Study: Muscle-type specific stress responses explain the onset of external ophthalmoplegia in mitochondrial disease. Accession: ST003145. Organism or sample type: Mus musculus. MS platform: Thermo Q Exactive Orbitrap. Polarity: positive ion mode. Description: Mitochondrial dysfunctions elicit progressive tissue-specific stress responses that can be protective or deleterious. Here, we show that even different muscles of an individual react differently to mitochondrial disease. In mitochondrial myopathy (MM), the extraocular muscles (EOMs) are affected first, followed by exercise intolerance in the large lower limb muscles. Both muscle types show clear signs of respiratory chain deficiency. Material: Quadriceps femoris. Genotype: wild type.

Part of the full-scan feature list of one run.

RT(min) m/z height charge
1.98 346.295 7.4e5 -
1.98 281.211 7.2e5 -
1.98 467.299 6.9e5 -
1.98 275.169 6.8e5 2
1.98 352.248 6.1e5 -
1.98 456.297 4.5e5 -
1.98 308.295 4.3e5 -
1.98 246.152 3.8e5 -
1.98 527.297 3.8e5 -
1.98 388.233 3.0e5 -
1.98 329.232 3.0e5 -
1.98 438.285 2.8e5 -
1.98 366.300 2.6e5 -
1.98 461.252 2.6e5 -
1.98 250.191 2.3e5 -
2.00 309.206 1.8e6 1
2.00 277.216 1.6e6 -
2.00 282.279 1.3e6 -
2.00 334.251 9.7e5 -
2.00 339.251 7.5e5 -
2.00 328.248 7.4e5 -
2.00 105.070 7.4e5 -
2.00 275.200 6.6e5 -
2.00 298.274 6.4e5 -
2.00 315.196 6.2e5 -
2.00 425.288 6.0e5 -
2.00 291.195 5.6e5 -
2.00 374.196 4.7e5 -
2.00 358.259 4.7e5 -
2.00 357.170 4.4e5 -
2.00 229.180 4.3e5 -
2.00 331.248 4.1e5 -
2.00 343.248 4.1e5 -
2.00 279.159 3.9e5 -
2.00 255.232 3.8e5 -
2.00 256.263 3.8e5 -
2.00 338.142 3.6e5 -
2.00 265.179 3.6e5 -
2.00 305.211 3.6e5 -
2.00 350.233 3.5e5 -
2.00 380.183 3.2e5 -
2.00 324.253 3.2e5 -
2.00 436.269 3.2e5 -
2.00 342.228 3.2e5 -
2.00 312.217 3.1e5 -
2.02 290.196 2.4e6 -
2.02 322.237 1.8e6 1
2.02 269.211 1.5e6 -
2.02 323.222 1.2e6 -
2.02 329.280 1.0e6 -
2.02 296.258 1.0e6 -
2.02 307.189 9.2e5 -
2.02 271.190 8.0e5 -
2.02 253.180 7.7e5 -
2.02 418.280 7.1e5 -
2.02 332.279 6.6e5 -
2.02 289.180 6.5e5 -
2.02 278.248 6.2e5 -
2.02 292.227 6.1e5 -
2.02 346.259 5.2e5 -
2.02 288.217 5.1e5 -
2.02 286.238 4.9e5 -
2.02 303.196 4.8e5 -
2.02 362.290 4.7e5 -
2.02 311.185 4.7e5 -
2.02 304.212 4.6e5 -
2.02 287.222 4.4e5 -
2.02 297.206 4.3e5 -
2.02 135.117 4.0e5 -
2.02 299.185 4.0e5 -
2.02 351.215 4.0e5 -
2.02 643.288 3.6e5 -
2.02 312.225 3.6e5 -
2.02 396.332 3.5e5 -
2.02 267.232 3.5e5 -
2.02 380.337 3.0e5 -
2.02 342.264 2.9e5 -
2.04 267.123 2.5e6 1
2.04 330.227 2.4e6 1
2.04 276.181 2.2e6 -
2.04 348.202 1.9e6 -
2.04 272.258 1.7e6 -
2.04 308.222 1.2e6 -
2.04 244.186 1.1e6 -
2.04 331.205 1.0e6 -
2.04 191.143 9.2e5 -
2.04 257.175 8.0e5 -
2.04 121.065 7.9e5 -
2.04 265.143 7.1e5 -
2.04 360.238 6.6e5 -
2.04 321.206 6.5e5 -
2.04 302.252 6.2e5 -
2.04 344.223 6.0e5 -
2.04 353.230 5.8e5 -
2.04 369.170 5.6e5 -
2.04 548.275 5.5e5 -
2.04 360.274 5.3e5 -
2.04 333.204 5.2e5 -
2.04 310.238 5.1e5 -
2.04 269.175 4.8e5 -
